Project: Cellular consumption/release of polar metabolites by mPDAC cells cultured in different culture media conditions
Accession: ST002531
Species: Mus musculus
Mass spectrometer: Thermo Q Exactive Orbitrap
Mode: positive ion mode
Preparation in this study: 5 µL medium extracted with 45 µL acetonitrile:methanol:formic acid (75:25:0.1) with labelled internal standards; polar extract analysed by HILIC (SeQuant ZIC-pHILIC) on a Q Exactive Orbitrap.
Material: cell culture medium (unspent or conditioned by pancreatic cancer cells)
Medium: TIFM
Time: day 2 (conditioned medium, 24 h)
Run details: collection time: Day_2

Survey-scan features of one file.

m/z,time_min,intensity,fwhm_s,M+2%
211.170,13.07,5.5e4,16,-
169.098,13.07,5.4e4,54,-
188.958,13.07,5.2e4,41,-
455.001,13.07,4.5e4,12,-
221.040,13.07,4.4e4,13,-
158.154,13.09,2.3e5,331,-
199.145,13.09,1.0e5,49,-
297.021,13.09,6.2e4,13,-
160.181,13.09,6.1e4,6,-
440.386,13.09,5.9e4,82,-
97.076,13.09,4.8e4,29,-
388.343,13.09,4.5e4,38,-
133.128,13.09,4.3e4,10,-
133.083,13.11,1.9e5,19,-
133.113,13.11,1.5e5,24,-
217.054,13.11,1.5e5,17,-
294.207,13.11,8.1e4,16,-
394.353,13.11,6.3e4,12,-
278.212,13.11,6.0e4,35,-
173.129,13.11,5.3e4,6,-
168.102,13.11,4.9e4,26,-
159.566,13.11,4.7e4,38,-
384.584,13.11,4.4e4,28,-
287.220,13.11,4.3e4,29,-
133.093,13.13,8.1e5,7,-
169.134,13.13,2.7e5,329,-
201.160,13.13,9.0e4,77,-
116.075,13.13,7.2e4,14,-
387.311,13.13,5.8e4,20,-
482.406,13.13,5.3e4,24,-
256.176,13.13,5.0e4,16,-
164.137,13.13,4.9e4,48,-
277.181,13.13,4.5e4,17,-
294.448,13.13,4.4e4,30,-
283.166,13.13,4.1e4,19,-
468.390,13.13,4.1e4,10,-
424.004,13.15,6.1e4,16,-
258.182,13.15,5.8e4,23,-
139.087,13.15,4.5e4,27,-
136.049,13.15,4.3e4,14,-
137.984,13.15,4.2e4,8,-
212.107,13.17,1.1e5,22,-
133.108,13.17,8.5e4,8,-
424.029,13.17,6.8e4,8,-
245.150,13.17,5.6e4,23,-
155.118,13.17,4.8e4,38,-
144.102,13.19,4.0e5,19,-
189.135,13.19,2.3e5,18,-
298.220,13.19,1.8e5,19,-
138.107,13.19,6.4e4,11,-
208.128,13.19,6.2e4,30,-
144.604,13.19,4.8e4,23,-
165.068,13.19,4.8e4,41,-
335.040,13.19,4.8e4,7,-
157.081,13.21,1.2e5,100,-
228.124,13.21,6.8e4,17,-
680.480,13.21,5.6e4,17,-
184.134,13.21,5.0e4,28,-
104.074,13.21,5.0e4,10,-
138.092,13.21,4.5e4,79,-
318.301,13.21,4.4e4,82,-
183.113,13.21,4.2e4,30,-
141.066,13.21,4.2e4,30,-
438.150,13.23,1.6e5,12,-
164.931,13.23,1.1e5,58,-
189.160,13.23,5.4e4,40,-
134.045,13.23,4.5e4,12,-
220.926,13.25,7.9e4,41,-
144.066,13.25,4.4e4,81,-
142.948,13.27,1.3e5,59,-
192.160,13.27,4.6e4,12,-
229.132,13.29,5.5e4,13,-
402.877,13.29,4.7e4,21,-
159.507,13.31,7.2e4,22,-
164.113,13.31,5.3e4,21,-
153.108,13.31,5.1e4,22,-
161.129,13.33,9.1e4,16,-
423.995,13.33,5.2e4,8,-
134.103,13.33,4.4e4,11,-
196.159,13.35,2.4e5,19,-
320.215,13.35,1.4e5,52,-
176.092,13.35,6.3e4,46,-
104.067,13.35,5.0e4,7,-
252.110,13.35,4.8e4,7,-
226.108,13.35,4.7e4,23,-
182.118,13.35,4.3e4,67,-
83.061,13.37,7.5e5,21,-
184.109,13.37,4.1e4,62,-
153.078,13.41,1.5e5,80,-
168.152,13.43,1.3e5,17,-
137.071,13.43,4.3e4,19,-
104.075,13.47,5.3e4,24,-
162.077,13.49,5.5e4,74,-
183.975,13.55,5.5e4,45,-
147.081,13.60,5.1e4,82,-
342.203,13.62,4.2e4,44,-
360.324,13.66,4.8e4,57,-
106.972,13.66,4.2e4,65,-
261.122,13.70,4.8e5,47,-
137.111,13.70,6.8e4,13,-
106.046,13.70,4.7e4,49,-
79.990,13.74,4.8e4,58,-
138.059,13.76,5.3e4,56,-
137.071,13.78,2.6e5,16,-
105.043,13.80,8.6e5,58,-
316.189,13.82,8.2e4,70,-
213.095,13.82,4.3e4,25,-
105.074,13.84,2.4e5,88,-
302.148,13.84,8.3e4,50,-
180.087,13.84,4.5e4,68,-
131.090,13.88,2.1e5,5,-
186.945,13.88,4.2e4,76,-
151.087,13.90,4.1e4,40,-
137.071,13.94,1.9e5,8,-
159.509,13.94,5.2e4,28,-
104.075,13.94,4.9e4,11,-
212.106,13.96,1.0e5,41,-
326.197,13.96,6.2e4,82,-
172.153,14.00,7.1e4,103,-
638.056,14.00,5.8e4,15,-
169.095,14.02,1.6e5,16,-
147.122,14.02,5.4e4,22,-
553.806,14.02,4.6e4,7,-
231.070,14.04,1.4e5,19,-
130.082,14.04,8.5e4,17,-
175.116,14.04,4.6e4,14,-
289.054,14.04,4.6e4,11,-
84.081,14.06,4.0e5,19,-
135.103,14.06,5.9e4,21,-
469.017,14.06,5.6e4,16,-
137.083,14.06,4.8e4,76,-
392.288,14.06,4.3e4,53,-
234.078,14.08,5.5e5,28,-
358.201,14.08,4.0e5,12,-
191.077,14.08,3.0e5,18,-
137.071,14.08,1.2e5,7,-
135.123,14.08,6.6e4,17,-
363.048,14.08,6.6e4,16,-
364.221,14.08,6.5e4,14,-
191.103,14.08,5.5e4,17,-
359.165,14.08,5.3e4,11,-
122.082,14.08,4.5e4,56,-
129.103,14.10,7.4e5,19,-
148.110,14.10,2.5e5,19,-
160.181,14.10,8.8e4,23,-
266.135,14.10,7.7e4,30,-
197.097,14.10,5.4e4,24,-
173.129,14.10,4.9e4,16,-
865.309,14.10,4.5e4,22,-
297.042,14.10,4.4e4,18,-
271.360,14.10,4.1e4,8,-
147.108,14.12,2.7e5,18,-
152.130,14.12,2.6e5,18,-
174.149,14.12,7.3e4,136,-
225.091,14.12,6.4e4,16,-
250.052,14.12,5.3e4,39,-
251.136,14.12,4.7e4,18,-
147.126,14.12,4.3e4,17,-
147.096,14.14,1.0e5,13,-
212.085,14.14,9.8e4,50,-
147.128,14.14,7.5e4,11,-
89.098,14.14,7.0e4,13,-
274.995,14.14,6.2e4,65,-
315.159,14.14,4.8e4,23,-
156.102,14.14,4.2e4,13,-
130.072,14.14,4.2e4,16,-
154.130,14.16,5.0e4,24,-
131.083,14.16,4.7e4,22,-
310.202,14.16,4.1e4,16,-
137.071,14.18,5.6e4,8,-
130.092,14.20,7.0e4,10,-
277.096,14.20,4.1e4,16,-
335.159,14.22,5.1e4,65,-
264.160,14.22,4.6e4,47,-
212.106,14.24,7.7e4,7,-
104.074,14.24,5.1e4,10,-
129.076,14.26,5.0e4,39,-
193.095,14.26,4.6e4,58,-
212.086,14.28,7.7e4,18,-
104.067,14.28,5.2e4,7,-
405.201,14.30,5.2e4,75,-
212.087,14.34,7.3e4,12,-
74.079,14.36,1.4e5,7,-
375.938,14.36,5.3e4,36,-
246.134,14.40,4.8e4,13,-
184.109,14.40,4.7e4,12,-
137.984,14.40,4.1e4,7,-
452.882,14.42,5.6e4,50,-
330.203,14.42,4.5e4,21,-
213.095,14.46,4.8e4,13,-
186.149,14.46,4.4e4,10,-
400.888,14.48,1.4e5,125,-
75.070,14.48,8.6e4,5,-
74.079,14.50,5.9e5,7,-
197.018,14.50,1.5e5,11,-
293.223,14.50,6.6e4,14,-
294.448,14.50,6.3e4,7,-
119.963,14.50,6.2e4,8,-
165.626,14.50,5.1e4,12,-
155.740,14.50,4.6e4,8,-
91.725,14.50,4.5e4,6,-
181.125,14.52,4.0e5,16,-
168.123,14.52,9.4e4,18,-
163.109,14.52,7.7e4,17,-
197.556,14.52,7.7e4,11,-
166.065,14.52,7.4e4,16,-
102.889,14.52,4.6e4,10,-
159.510,14.54,2.1e5,13,-
226.181,14.54,1.1e5,12,-
245.196,14.54,8.6e4,25,-
260.813,14.54,5.6e4,7,-
181.128,14.56,8.2e5,14,-
424.025,14.56,1.9e5,6,-
136.146,14.56,1.3e5,20,-
346.983,14.56,1.0e5,7,-
167.049,14.56,8.8e4,12,-
130.108,14.56,8.2e4,20,-
271.379,14.56,8.0e4,7,-
192.272,14.56,7.9e4,25,-
237.907,14.56,6.7e4,18,-
98.832,14.56,6.1e4,14,-
83.061,14.58,8.3e5,97,-
74.079,14.58,7.1e5,7,-
259.117,14.58,3.1e5,27,-
168.139,14.58,2.1e5,297,-
75.070,14.58,1.6e5,7,-
523.468,14.58,1.3e5,17,-
865.300,14.58,1.1e5,19,-
424.007,14.58,1.1e5,11,-
173.117,14.58,9.2e4,14,-
198.113,14.58,7.8e4,48,-
227.562,14.58,7.3e4,11,-
115.968,14.58,6.5e4,17,-
418.895,14.58,6.4e4,29,-
96.145,14.58,6.3e4,8,-
85.217,14.58,6.0e4,11,-
121.901,14.58,5.7e4,14,-
85.209,14.58,5.4e4,19,-
73.611,14.58,4.5e4,12,-
179.133,14.60,5.6e5,24,-
160.181,14.60,1.2e5,16,-
159.569,14.60,1.1e5,19,-
322.911,14.60,1.0e5,40,-
221.040,14.60,1.0e5,11,-
216.327,14.60,8.1e4,29,-
99.431,14.60,7.4e4,27,-
107.608,14.60,7.2e4,23,-
146.713,14.60,6.7e4,19,-
81.207,14.60,5.8e4,24,-
85.214,14.60,5.3e4,8,-
152.033,14.60,5.3e4,29,-
225.103,14.62,2.6e5,17,-
638.047,14.62,1.8e5,7,-
392.228,14.62,1.6e5,11,-
250.890,14.62,9.9e4,23,-
168.776,14.62,9.4e4,23,-
162.562,14.62,9.3e4,23,-
273.961,14.62,8.9e4,13,-
294.444,14.62,8.8e4,11,-
312.403,14.62,8.6e4,16,-
149.337,14.62,7.6e4,25,-
94.785,14.62,7.3e4,25,-
130.864,14.62,6.6e4,13,-
98.825,14.62,6.5e4,20,-
167.057,14.62,6.0e4,12,-
98.828,14.62,5.6e4,25,-
90.458,14.62,5.5e4,27,-
88.810,14.62,5.1e4,13,-
182.146,14.64,6.3e5,26,-
203.121,14.64,4.5e5,19,-
159.512,14.64,2.2e5,17,-
159.572,14.64,1.2e5,6,-
865.328,14.64,1.2e5,11,-
188.446,14.64,9.2e4,13,-
133.074,14.64,8.8e4,11,-
301.950,14.64,7.7e4,25,-
184.731,14.64,7.4e4,27,-
97.533,14.64,7.4e4,27,-
213.095,14.64,7.2e4,7,-
144.157,14.64,7.2e4,26,-
113.241,14.64,5.5e4,29,-
93.019,14.64,5.5e4,27,-
79.115,14.64,5.0e4,30,-
87.603,14.64,4.8e4,12,-
76.031,14.66,1.3e5,24,-
264.963,14.66,9.3e4,19,-
469.808,14.66,8.9e4,18,-
586.862,14.66,8.7e4,24,-
341.049,14.66,8.3e4,30,-
437.018,14.66,7.1e4,19,-
104.427,14.66,7.1e4,12,-
115.618,14.66,6.7e4,30,-
541.365,14.66,6.6e4,31,-
86.420,14.66,6.2e4,25,-
121.251,14.66,6.1e4,18,-
103.912,14.66,6.0e4,10,-
74.540,14.66,6.0e4,12,-
140.854,14.66,5.6e4,12,-
133.820,14.66,5.6e4,27,-
181.153,14.68,5.6e5,16,-
181.122,14.68,4.3e5,16,-
75.070,14.68,1.3e5,8,-
163.109,14.68,9.3e4,14,-
287.220,14.68,8.8e4,33,-
340.658,14.68,8.4e4,11,-
256.782,14.68,8.1e4,25,-
115.996,14.68,7.6e4,10,-
89.217,14.68,7.1e4,29,-
98.002,14.68,6.6e4,21,-
128.710,14.68,6.6e4,30,-
160.568,14.68,6.4e4,8,-
109.809,14.68,6.0e4,29,-
144.102,14.68,5.7e4,16,-
150.226,14.68,5.6e4,20,-
91.725,14.68,5.1e4,17,-
78.775,14.68,5.1e4,19,-
74.079,14.70,6.7e5,6,-
753.784,14.70,1.8e5,8,-
310.238,14.70,1.4e5,128,-
159.452,14.70,1.1e5,18,-
350.418,14.70,1.0e5,16,-
256.785,14.70,8.7e4,10,-
152.945,14.70,8.0e4,25,-
384.582,14.70,7.4e4,35,-
105.999,14.70,6.7e4,8,-
125.920,14.70,6.3e4,19,-
108.151,14.70,5.9e4,29,-
74.852,14.70,5.8e4,31,-
81.562,14.70,5.4e4,18,-
181.163,14.72,5.8e5,18,-
181.113,14.72,5.0e5,21,-
121.088,14.72,3.4e5,25,-
181.169,14.72,3.0e5,7,-
163.129,14.72,2.3e5,25,-
238.181,14.72,2.0e5,206,-
159.509,14.72,2.0e5,4,-
90.092,14.72,1.1e5,12,-
92.482,14.72,1.1e5,24,-
195.089,14.72,8.6e4,108,-
360.173,14.72,7.3e4,18,-
83.753,14.72,7.0e4,6,-
85.261,14.72,6.8e4,25,-
158.611,14.72,6.2e4,18,-
111.506,14.72,5.1e4,10,-
115.991,14.72,4.9e4,10,-
424.000,14.74,2.6e5,16,-
294.448,14.74,1.1e5,19,-
134.111,14.74,8.2e4,21,-
232.649,14.74,7.2e4,29,-
383.218,14.74,6.2e4,10,-
98.952,14.74,6.1e4,13,-
75.805,14.74,6.0e4,19,-
74.228,14.74,5.5e4,11,-
329.139,14.74,5.3e4,12,-
74.252,14.74,4.9e4,17,-
181.167,14.76,2.8e5,26,-
181.187,14.76,8.3e4,6,-
136.062,14.76,7.2e4,12,-
356.372,14.76,7.0e4,44,-
119.329,14.76,6.8e4,31,-
105.111,14.76,4.4e4,12,-
130.107,14.78,1.2e5,12,-
523.463,14.78,1.1e5,13,-
74.235,14.78,7.0e4,7,-
586.855,14.78,6.6e4,13,-
115.970,14.78,6.1e4,10,-
116.004,14.78,6.0e4,16,-
98.840,14.78,5.8e4,10,-
138.066,14.78,5.5e4,12,-
335.029,14.82,6.1e4,6,-
85.219,14.82,4.2e4,17,-
121.901,14.82,4.1e4,10,-
181.112,14.84,9.6e4,13,-
753.788,14.84,7.8e4,7,-
159.508,14.86,1.4e5,8,-
146.713,14.86,4.2e4,16,-
138.058,14.88,4.8e4,8,-
310.202,14.88,4.7e4,7,-
668.801,14.88,4.5e4,6,-
256.176,14.88,4.3e4,8,-
265.112,14.92,7.5e4,23,-
245.150,14.92,4.7e4,12,-
341.056,14.92,4.5e4,10,-
159.569,14.94,4.8e4,16,-
181.167,14.96,8.8e4,10,-
186.945,14.96,5.8e4,74,-
163.129,14.96,4.6e4,19,-
188.444,14.98,4.7e4,13,-
134.101,14.98,4.6e4,45,-
220.926,14.98,4.5e4,12,-
391.961,15.00,5.1e4,12,-
181.205,15.00,4.8e4,11,-
335.009,15.02,4.4e4,10,-
189.135,15.16,5.3e4,21,-
104.075,15.16,4.9e4,10,-
638.046,15.16,4.3e4,16,-
181.162,15.18,1.3e5,6,-
181.113,15.18,6.2e4,12,-
104.067,15.26,5.3e4,16,-
105.043,15.32,8.3e5,66,-
